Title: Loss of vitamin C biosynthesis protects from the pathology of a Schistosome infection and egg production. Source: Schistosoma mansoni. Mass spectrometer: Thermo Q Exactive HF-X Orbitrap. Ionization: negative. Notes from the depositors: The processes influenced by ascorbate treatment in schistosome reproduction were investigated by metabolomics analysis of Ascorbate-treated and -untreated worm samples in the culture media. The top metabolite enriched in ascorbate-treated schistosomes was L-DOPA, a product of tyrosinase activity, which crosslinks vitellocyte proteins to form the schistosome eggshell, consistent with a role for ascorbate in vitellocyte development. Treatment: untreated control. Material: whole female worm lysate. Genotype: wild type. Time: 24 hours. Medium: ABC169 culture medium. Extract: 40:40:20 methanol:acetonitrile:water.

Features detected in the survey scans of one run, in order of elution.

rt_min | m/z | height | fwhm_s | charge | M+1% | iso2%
9.15 | 322.045 | 5.8e5 | 10 | - | - | -
9.15 | 96.952 | 5.3e5 | 16 | - | - | -
9.15 | 427.019 | 4.6e5 | 11 | - | - | -
9.15 | 508.013 | 4.3e5 | 14 | 1 | 26 | -
9.15 | 112.040 | 4.3e5 | 30 | - | - | -
9.15 | 96.967 | 2.8e5 | 8 | - | - | -
9.15 | 137.024 | 2.5e5 | 38 | - | - | -
9.15 | 643.958 | 1.8e5 | 13 | - | - | -
9.15 | 225.406 | 1.7e5 | 24 | - | - | -
9.15 | 154.015 | 1.5e5 | 10 | - | - | -
9.15 | 119.060 | 1.4e5 | 11 | - | - | -
9.15 | 106.507 | 1.2e5 | 18 | - | - | -
9.15 | 255.913 | 1.1e5 | 11 | - | - | -
9.15 | 450.838 | 1.0e5 | 11 | - | - | -
9.15 | 360.116 | 1.0e5 | 18 | - | - | -
9.15 | 260.976 | 1.0e5 | 39 | - | - | -
9.17 | 545.981 | 8.0e5 | 10 | 1 | 12 | -
9.17 | 356.999 | 5.3e5 | 10 | - | - | -
9.17 | 523.999 | 5.0e5 | 10 | - | - | -
9.17 | 489.041 | 1.9e5 | 7 | - | - | -
9.17 | 255.225 | 1.5e5 | 31 | - | - | -
9.17 | 271.105 | 1.1e5 | 19 | - | - | -
9.17 | 185.082 | 1.1e5 | 17 | - | - | -
9.18 | 181.014 | 4.8e5 | 17 | - | - | -
9.18 | 463.978 | 4.4e5 | 11 | - | - | -
9.18 | 165.024 | 3.5e5 | 8 | - | - | -
9.18 | 78.960 | 3.4e5 | 11 | - | - | -
9.18 | 853.052 | 2.8e5 | 10 | - | - | -
9.18 | 96.960 | 2.6e5 | 16 | - | - | -
9.18 | 416.966 | 1.6e5 | 8 | - | - | -
9.18 | 378.981 | 1.4e5 | 18 | - | - | -
9.18 | 565.955 | 1.3e5 | 13 | - | - | -
9.20 | 503.999 | 5.1e5 | 8 | - | - | -
9.20 | 314.880 | 3.8e5 | 16 | - | - | -
9.20 | 426.009 | 3.0e5 | 9 | - | - | -
9.20 | 347.040 | 2.8e5 | 11 | - | - | -
9.20 | 561.955 | 2.8e5 | 11 | - | - | -
9.20 | 665.940 | 1.2e5 | 13 | - | - | -
9.22 | 101.061 | 2.0e6 | 10 | - | - | -
9.22 | 175.025 | 1.4e6 | 9 | 1 | 8 | -
